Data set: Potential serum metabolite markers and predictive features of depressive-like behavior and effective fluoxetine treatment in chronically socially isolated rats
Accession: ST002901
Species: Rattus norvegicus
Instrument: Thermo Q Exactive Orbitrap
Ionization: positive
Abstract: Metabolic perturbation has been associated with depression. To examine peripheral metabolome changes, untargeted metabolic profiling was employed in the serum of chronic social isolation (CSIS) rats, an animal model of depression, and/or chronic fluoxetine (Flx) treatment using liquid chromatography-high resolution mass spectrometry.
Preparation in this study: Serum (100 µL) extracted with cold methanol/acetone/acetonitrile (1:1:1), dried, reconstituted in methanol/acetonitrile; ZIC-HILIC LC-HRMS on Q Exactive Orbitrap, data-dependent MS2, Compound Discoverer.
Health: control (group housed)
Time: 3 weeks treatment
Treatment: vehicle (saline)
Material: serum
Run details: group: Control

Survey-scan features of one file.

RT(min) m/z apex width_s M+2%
0.98 328.3199 1.6e5 23 -
0.98 386.2522 1.4e5 23 -
0.98 169.0852 1.1e5 34 -
0.98 171.1375 7.7e4 30 -
1.03 195.1223 1.8e6 16 -
1.03 61.0397 1.6e6 17 -
1.03 114.0911 1.6e6 13 -
1.03 60.0445 1.3e6 13 -
1.03 116.0703 1.1e6 20 -
1.03 300.2008 1.0e6 10 -
1.03 84.0572 1.0e6 23 -
1.03 118.0860 8.6e5 44 -
1.03 874.7818 7.1e5 13 -
1.03 106.0649 6.7e5 10 -
1.03 283.1741 5.8e5 10 -
1.03 139.1114 5.1e5 13 -
1.03 117.0907 4.3e5 10 -
1.03 130.0649 4.2e5 20 -
1.03 226.1431 3.9e5 10 -
1.03 848.7659 3.2e5 16 -
1.03 872.7661 3.1e5 20 -
1.03 67.0417 2.7e5 41 -
1.03 898.7814 2.0e5 16 -
1.03 122.0961 2.0e5 44 -
1.03 128.1066 1.8e5 23 -
1.03 196.1326 1.7e5 23 -
1.03 166.0859 1.6e5 20 -
1.03 128.0703 1.6e5 23 -
1.03 224.1275 1.4e5 20 -
1.03 138.0910 1.3e5 41 -
1.03 238.1429 8.7e4 13 -
1.03 222.1123 8.5e4 27 -
1.08 74.0599 1.8e6 20 -
1.08 104.1067 1.4e6 13 -
1.08 203.0891 9.1e5 21 -
1.08 137.1070 6.2e5 10 -
1.08 151.0961 5.5e5 10 -
1.08 876.7969 4.9e5 13 -
1.08 206.1170 4.4e5 13 -
1.08 627.5331 4.2e5 20 -
1.08 102.0659 3.4e5 23 -
1.08 342.3354 3.3e5 17 -
1.08 170.1171 3.2e5 13 -
1.08 161.1069 3.2e5 10 -
1.08 156.0804 2.4e5 17 -
1.08 850.7801 2.1e5 10 -
1.08 366.3355 2.0e5 20 -
1.08 370.3667 1.7e5 10 -
1.08 101.0707 1.5e5 23 -
1.08 476.3050 1.4e5 10 -
1.08 390.3353 1.3e5 20 -
1.08 236.1637 1.2e5 13 -
1.08 83.0519 8.2e4 48 -
1.08 83.0655 7.9e4 30 -
1.14 142.0774 1.6e6 17 -
1.14 208.1326 1.3e6 10 -
1.14 141.0695 1.2e6 17 -
1.14 204.0569 8.0e5 17 -
1.14 170.0721 6.2e5 10 -
1.14 128.0617 5.7e5 23 -
1.14 136.1117 4.6e5 10 -
1.14 169.0643 4.5e5 10 -
1.14 208.0415 3.9e5 14 -
1.14 153.0654 3.0e5 10 -
1.14 192.1377 2.1e5 17 -
1.14 167.1174 1.7e5 10 -
1.14 266.1297 1.6e5 14 -
1.14 183.0380 1.2e5 24 -
1.14 108.0805 1.1e5 10 -
1.20 150.0910 1.8e5 17 -
1.25 183.1010 8.4e5 14 -
1.25 224.0369 3.2e5 14 -
1.25 205.0966 2.6e5 10 -
1.25 141.0654 2.4e5 11 -
1.25 111.0550 2.2e5 14 -
1.25 151.0862 2.1e5 14 -
1.31 158.0960 1.0e5 24 -
1.31 228.1587 9.9e4 30 -
1.31 315.1328 4.6e4 17 -
1.37 163.0304 1.7e6 10 -
1.37 238.0622 1.6e6 10 52
1.37 142.0773 1.5e6 10 -
1.37 179.0252 1.5e6 10 31
1.37 179.0430 1.5e6 10 -
1.37 141.0694 1.3e6 10 -
1.37 128.0616 8.6e5 10 -
1.37 181.0409 5.5e5 24 -
1.37 165.0275 5.3e5 24 -
1.37 241.0759 4.8e5 21 -
1.37 165.1018 4.6e5 17 -
1.37 168.0803 4.3e5 17 -
1.37 60.0185 3.8e5 21 -
1.37 193.0412 3.5e5 34 -
1.37 261.0858 3.1e5 10 -
1.37 166.0858 2.9e5 17 -
1.37 182.0959 2.7e5 24 -
1.37 187.0304 1.9e5 24 -
1.37 252.1582 1.8e5 20 -
1.37 162.0226 1.8e5 37 -
1.37 197.0535 1.7e5 24 -
1.37 127.0118 1.6e5 14 -
1.37 195.0381 1.2e5 34 -
1.37 178.0857 1.2e5 14 -
1.37 200.1275 1.0e5 23 -
1.37 169.0755 8.5e4 13 -
1.37 166.1223 7.7e4 21 -
1.37 155.1174 6.9e4 23 -
1.37 333.2049 4.9e4 17 -
1.43 140.1066 9.0e5 13 -
1.43 239.1385 7.7e5 10 -
1.43 212.1486 6.5e5 17 -
1.43 151.0961 5.8e5 13 -
1.43 83.0574 5.4e5 23 -
1.43 134.0961 3.2e5 27 -
1.43 168.1226 3.1e5 16 -
1.43 120.0805 1.7e5 20 -
1.43 161.0705 1.4e5 27 -
1.43 322.2001 9.2e4 17 -
1.43 129.1019 7.8e4 16 -
1.43 230.1380 7.2e4 20 -
1.43 131.0893 2.7e4 17 -
1.48 239.1481 1.8e6 13 -
1.48 297.1435 1.0e6 10 -
1.48 84.0572 6.1e5 20 -
1.48 196.0964 2.6e5 20 -
1.48 226.1430 2.4e5 13 -
1.48 67.0416 1.9e5 20 -
1.48 237.1227 1.8e5 17 -
1.48 158.1171 9.6e4 17 -
1.48 103.9549 4.5e4 37 -
1.54 60.0445 1.4e6 23 -
1.54 174.0546 1.2e6 13 -
1.54 186.1121 8.5e5 13 -
1.54 158.0808 6.9e5 10 -
1.54 300.2006 6.5e5 16 -
1.54 244.1536 4.0e5 10 -
1.54 120.0441 3.8e5 20 -
1.54 152.0702 2.9e5 13 -
1.54 201.1017 2.7e5 20 -
1.54 209.0915 2.7e5 13 -
1.54 155.0811 2.6e5 13 -
1.54 160.0965 2.2e5 16 -
1.54 101.0707 2.0e5 65 -
1.54 212.1276 1.9e5 16 -
1.54 136.0754 1.7e5 13 -
1.54 140.0702 1.6e5 13 -
1.54 198.1120 1.4e5 20 -
1.54 142.0859 1.4e5 16 -
1.54 255.1117 1.3e5 20 -
1.54 181.0967 1.3e5 20 -
1.54 238.1071 1.1e5 20 -
1.54 168.0651 1.1e5 29 -
1.54 154.0858 9.5e4 33 -
1.54 216.1226 9.0e4 23 -
1.59 111.0550 1.7e6 13 -
1.59 104.1067 1.6e6 20 -
1.59 118.0860 1.4e6 163 -
1.59 130.0647 8.8e5 13 -
1.59 169.0966 8.2e5 10 -
1.59 89.0707 7.2e5 10 -
1.59 245.0911 6.7e5 13 -
1.59 141.0654 5.8e5 13 -
1.59 146.0807 5.2e5 13 -
1.59 213.1227 4.6e5 13 -
1.59 342.3354 3.9e5 16 -
1.59 119.0601 3.3e5 16 -
1.59 172.0963 3.2e5 10 -
1.59 274.1275 2.4e5 16 -
1.59 188.0700 2.1e5 10 -
1.59 227.1382 2.1e5 10 -
1.59 301.1171 1.9e5 16 -
1.59 366.3352 1.9e5 16 -
1.59 144.1015 1.8e5 20 -
1.59 144.0651 1.8e5 16 -
1.59 148.0752 1.6e5 13 -
1.59 112.0754 1.2e5 16 -
1.59 80.0494 9.9e4 40 -
1.59 156.1015 9.7e4 16 -
1.59 214.1068 9.5e4 23 -
1.59 88.1117 8.3e4 27 -
1.59 76.0392 7.2e4 33 -
1.59 368.3508 6.6e4 16 -
1.59 83.0489 5.7e4 16 -
1.59 100.1118 5.4e4 23 -
1.59 124.0998 4.5e4 36 -
1.59 122.0597 4.4e4 16 -
1.59 182.0088 4.2e4 37 -
1.65 219.1122 7.1e5 20 -
1.65 388.2527 5.7e5 13 -
1.65 160.0753 4.1e5 10 -
1.65 128.1066 4.0e5 13 -
1.65 225.1227 3.1e5 13 -
1.65 110.0598 2.8e5 10 -
1.65 128.0702 2.3e5 16 -
1.65 84.0805 2.0e5 23 -
1.65 114.0547 1.6e5 16 -
1.65 151.0862 1.6e5 29 -
1.65 174.1121 8.2e4 16 -
1.65 232.1172 4.8e4 16 -
1.70 239.1382 1.5e6 13 -
